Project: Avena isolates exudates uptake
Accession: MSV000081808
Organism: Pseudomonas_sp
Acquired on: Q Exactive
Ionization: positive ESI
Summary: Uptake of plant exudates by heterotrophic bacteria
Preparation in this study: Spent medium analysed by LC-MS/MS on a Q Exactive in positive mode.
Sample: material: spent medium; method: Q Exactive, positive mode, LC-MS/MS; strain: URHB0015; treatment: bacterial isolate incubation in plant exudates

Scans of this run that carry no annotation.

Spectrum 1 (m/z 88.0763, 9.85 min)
70.0662 (34), 72.0454 (4), 72.0818 (32), 88.0766 (100)

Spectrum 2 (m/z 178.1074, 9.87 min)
88.0225 (14), 88.0766 (5), 114.0918 (10), 132.1025 (85), 149.0239 (7), 160.0976 (6), 178.1081 (100)

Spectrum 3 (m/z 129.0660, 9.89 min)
55.0553 (1), 58.0662 (1), 62.9828 (5), 72.0453 (2), 73.0407 (1), 73.0772 (2), 83.0500 (1), 83.0613 (2), 84.0453 (23), 84.0691 (1), 86.0609 (3), 101.0603 (1), 112.0401 (2), 112.0763 (2), 129.0664 (100)

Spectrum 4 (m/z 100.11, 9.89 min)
55.0554 (36), 56.9659 (22), 59.0615 (100), 60.0455 (5), 71.9528 (13), 83.0865 (82), 100.1130 (23)

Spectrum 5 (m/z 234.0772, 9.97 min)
112.0740 (36), 144.9936 (100), 234.0781 (93)

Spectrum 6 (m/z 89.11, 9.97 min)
70.0662 (18), 72.0455 (9), 72.0819 (100)

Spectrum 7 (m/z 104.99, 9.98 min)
58.0662 (12), 70.0662 (73), 88.0767 (100), 95.9428 (6)

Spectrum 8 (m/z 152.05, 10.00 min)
58.0663 (16), 59.0742 (18), 59.0768 (3), 63.0716 (2), 79.0221 (10), 117.0023 (2), 134.0602 (3), 152.0479 (100)

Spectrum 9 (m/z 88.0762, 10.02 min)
70.0662 (34), 72.0455 (4), 72.0818 (30), 88.0766 (100)

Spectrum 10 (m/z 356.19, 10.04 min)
90.0728 (8), 103.0397 (15), 106.0494 (6), 115.9871 (6), 139.0187 (6), 147.0653 (10), 194.1047 (9), 265.1288 (44), 297.0929 (45), 298.0972 (12), 311.1340 (32), 334.6780 (8), 356.1930 (100)

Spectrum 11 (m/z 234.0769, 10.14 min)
112.0739 (34), 144.9936 (100), 234.0780 (78)

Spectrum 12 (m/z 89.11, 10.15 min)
70.0662 (25), 72.0455 (14), 72.0818 (100)

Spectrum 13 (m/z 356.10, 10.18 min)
61.9344 (3), 66.0607 (3), 76.0630 (3), 103.0397 (7), 103.0766 (3), 198.1322 (3), 265.1288 (20), 297.0926 (19), 298.0947 (5), 311.1336 (16), 356.1022 (100)

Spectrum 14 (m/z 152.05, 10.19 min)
58.0663 (13), 59.0741 (19), 108.0809 (1), 129.9329 (2), 152.0478 (100)

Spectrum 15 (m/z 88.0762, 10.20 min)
70.0662 (30), 72.0455 (4), 72.0818 (18), 88.0766 (100)

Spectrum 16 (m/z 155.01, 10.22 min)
57.0346 (13), 98.9850 (100), 155.0109 (19)

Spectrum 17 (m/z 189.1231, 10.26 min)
70.0662 (20), 84.0817 (12), 112.0764 (100), 126.0920 (51), 128.0713 (8), 129.1030 (20), 130.0868 (15), 144.1025 (10), 146.0819 (5), 149.0240 (17), 172.0972 (22), 189.1241 (78)

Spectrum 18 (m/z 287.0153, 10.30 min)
83.0501 (100), 84.0533 (5), 186.9636 (32), 287.0161 (43)

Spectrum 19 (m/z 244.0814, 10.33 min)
84.0452 (11), 97.0292 (34), 130.0505 (100), 142.0505 (5), 180.0662 (21), 226.0714 (56), 244.0816 (20)

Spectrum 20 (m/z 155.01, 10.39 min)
57.0347 (11), 95.0612 (8), 98.9850 (100), 155.0109 (22)

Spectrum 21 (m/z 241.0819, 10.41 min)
84.0453 (100), 85.0657 (25), 130.0504 (36), 223.0705 (5), 241.0824 (32)

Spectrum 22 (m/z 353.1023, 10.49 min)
59.0504 (4), 80.9490 (5), 95.0502 (6), 103.0764 (17), 265.0876 (6), 275.0714 (6), 275.2670 (4), 277.0878 (17), 289.0496 (6), 293.0814 (41), 294.0903 (4), 303.0654 (18), 307.0980 (39), 308.1006 (5), 309.1124 (22), 311.0936 (7), 321.0762 (25), 322.0815 (5), 325.1057 (4), 335.0931 (67), 336.0967 (5), 353.1034 (100)

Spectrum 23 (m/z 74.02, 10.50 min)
56.0506 (100), 56.9754 (54)

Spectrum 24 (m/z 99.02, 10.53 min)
55.0554 (21), 56.9659 (100), 71.9530 (78), 72.0454 (8), 83.0865 (61)

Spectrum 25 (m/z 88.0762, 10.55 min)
70.0662 (29), 72.0455 (4), 72.0818 (15), 88.0766 (100)

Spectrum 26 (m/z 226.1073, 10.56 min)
60.0455 (100), 90.0558 (11), 107.0503 (6), 226.1077 (17)

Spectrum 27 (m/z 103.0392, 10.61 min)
58.0663 (39), 59.0503 (59), 60.0456 (6), 60.9588 (9), 72.0822 (6), 74.0612 (24), 74.0975 (30), 103.0398 (100)

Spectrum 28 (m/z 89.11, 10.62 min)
70.0662 (35), 71.0695 (4), 72.0455 (21), 72.0819 (100)

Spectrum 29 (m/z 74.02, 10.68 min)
56.0506 (100), 65.8871 (21)

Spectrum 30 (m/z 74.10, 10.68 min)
56.0506 (2), 64.9919 (1), 74.0975 (100)

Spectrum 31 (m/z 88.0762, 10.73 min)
70.0662 (28), 72.0455 (4), 72.0818 (16), 88.0767 (100)

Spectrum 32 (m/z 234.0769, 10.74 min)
79.0911 (5), 88.0227 (5), 112.0741 (26), 121.0992 (5), 144.9936 (100), 174.0772 (8), 234.0778 (91)

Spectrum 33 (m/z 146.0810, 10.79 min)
55.0553 (9), 60.0455 (13), 70.0298 (17), 82.0661 (66), 86.0609 (3), 88.0403 (3), 100.0402 (20), 100.0766 (46), 118.0504 (7), 128.0715 (32), 146.0818 (100)

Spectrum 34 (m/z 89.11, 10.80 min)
70.0662 (32), 72.0455 (31), 72.0818 (100)

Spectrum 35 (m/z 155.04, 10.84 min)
52.9853 (5), 58.0663 (8), 59.0742 (11), 73.0771 (7), 95.0614 (66), 112.0377 (51), 131.9620 (11), 138.0173 (8), 149.9726 (14), 155.0435 (100)

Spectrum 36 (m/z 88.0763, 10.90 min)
70.0662 (28), 71.0695 (1), 72.0455 (5), 72.0819 (17), 88.0767 (100)

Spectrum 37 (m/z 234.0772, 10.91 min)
112.0739 (38), 132.0666 (6), 144.9936 (100), 174.0771 (47), 175.0810 (6), 234.0782 (93)

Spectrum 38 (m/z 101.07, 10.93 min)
55.0554 (11), 59.0615 (100), 74.0975 (8), 83.0865 (21)

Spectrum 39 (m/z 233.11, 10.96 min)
112.0741 (12), 132.0662 (7), 144.9936 (45), 174.0768 (100), 233.1138 (13)

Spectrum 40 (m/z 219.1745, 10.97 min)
103.9717 (2), 104.8522 (2), 109.0799 (2), 132.0661 (4), 202.0719 (3), 203.1443 (3), 205.1592 (2), 210.8621 (2), 219.1752 (100)

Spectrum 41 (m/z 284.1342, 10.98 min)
59.0502 (7), 70.9026 (4), 72.0453 (5), 87.0449 (5), 103.0397 (76), 103.0762 (37), 114.9622 (27), 115.9235 (4), 118.0505 (62), 119.0710 (23), 147.0656 (9), 148.0608 (6), 155.0440 (5), 165.0757 (5), 171.0246 (10), 191.0919 (26), 214.8722 (5), 221.1028 (100), 222.1049 (7), 267.1087 (23)

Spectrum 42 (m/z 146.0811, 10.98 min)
55.0554 (6), 72.0454 (6), 82.0661 (62), 86.0612 (7), 87.0450 (4), 100.0765 (38), 118.8463 (3), 123.9649 (4), 128.0713 (29), 141.1616 (4), 146.0817 (100)

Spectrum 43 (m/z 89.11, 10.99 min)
70.0662 (31), 72.0454 (23), 72.0818 (100)

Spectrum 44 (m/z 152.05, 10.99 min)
58.0663 (17), 59.0741 (21), 89.0603 (2), 89.0909 (3), 102.0304 (1), 134.0607 (2), 152.0479 (100)

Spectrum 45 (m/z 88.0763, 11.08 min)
70.0662 (27), 72.0454 (4), 72.0818 (18), 88.0766 (100)

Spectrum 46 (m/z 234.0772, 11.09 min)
112.0741 (33), 144.0923 (4), 144.9936 (100), 174.0768 (76), 175.0801 (20), 234.0777 (100)

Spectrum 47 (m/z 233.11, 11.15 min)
112.0740 (11), 132.0660 (6), 144.9934 (35), 174.0768 (100)

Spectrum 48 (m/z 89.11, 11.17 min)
70.0661 (29), 72.0455 (19), 72.0818 (100)

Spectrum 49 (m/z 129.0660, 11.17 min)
83.0613 (100), 129.0664 (52)

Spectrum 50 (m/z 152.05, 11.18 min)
58.0662 (14), 59.0740 (16), 77.0892 (2), 94.8816 (1), 107.0869 (2), 134.0602 (2), 138.1134 (1), 152.0479 (100)

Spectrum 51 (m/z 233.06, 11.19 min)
112.0739 (12), 144.9937 (42), 174.0768 (100), 175.0803 (6), 233.0639 (58)

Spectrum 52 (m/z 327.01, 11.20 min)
98.9850 (100), 174.9929 (57), 251.0008 (12)

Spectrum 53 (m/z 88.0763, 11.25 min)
70.0662 (31), 72.0454 (4), 72.0818 (19), 88.0766 (100)

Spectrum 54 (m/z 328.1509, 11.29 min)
98.9850 (19), 114.0557 (9), 174.9926 (6), 183.1137 (3), 185.0932 (3), 210.1253 (3), 227.1035 (60), 228.1071 (5), 238.1194 (3), 282.1455 (4), 286.1412 (3), 328.1514 (100)

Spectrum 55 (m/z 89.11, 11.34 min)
70.0662 (29), 72.0455 (20), 72.0818 (100)

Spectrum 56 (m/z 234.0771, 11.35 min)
112.0742 (26), 144.9936 (100), 174.0768 (21), 234.0786 (74)

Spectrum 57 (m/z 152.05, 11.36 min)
58.0663 (15), 59.0741 (18), 89.0604 (2), 152.0479 (100)

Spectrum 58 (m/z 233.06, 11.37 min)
112.0742 (21), 144.9936 (100), 174.0767 (75)

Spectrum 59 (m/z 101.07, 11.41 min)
55.0553 (10), 59.0615 (100), 60.0455 (6), 74.0975 (9), 83.0866 (15), 101.0719 (6)

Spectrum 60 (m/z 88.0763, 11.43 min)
70.0662 (30), 72.0455 (5), 72.0818 (21), 88.0766 (100)

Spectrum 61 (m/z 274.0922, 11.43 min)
97.0292 (62), 127.0394 (7), 130.0506 (100), 142.0514 (6), 192.0652 (9), 226.0725 (36), 233.0644 (21), 234.0782 (21), 238.0723 (77), 256.0820 (45), 274.0952 (32)

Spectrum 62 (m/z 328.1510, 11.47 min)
98.9850 (20), 114.0557 (9), 174.9931 (9), 196.0725 (4), 227.1035 (64), 228.1067 (3), 282.1470 (3), 328.1513 (100)

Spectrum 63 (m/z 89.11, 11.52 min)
70.0662 (36), 71.0696 (5), 72.0455 (22), 72.0818 (100)
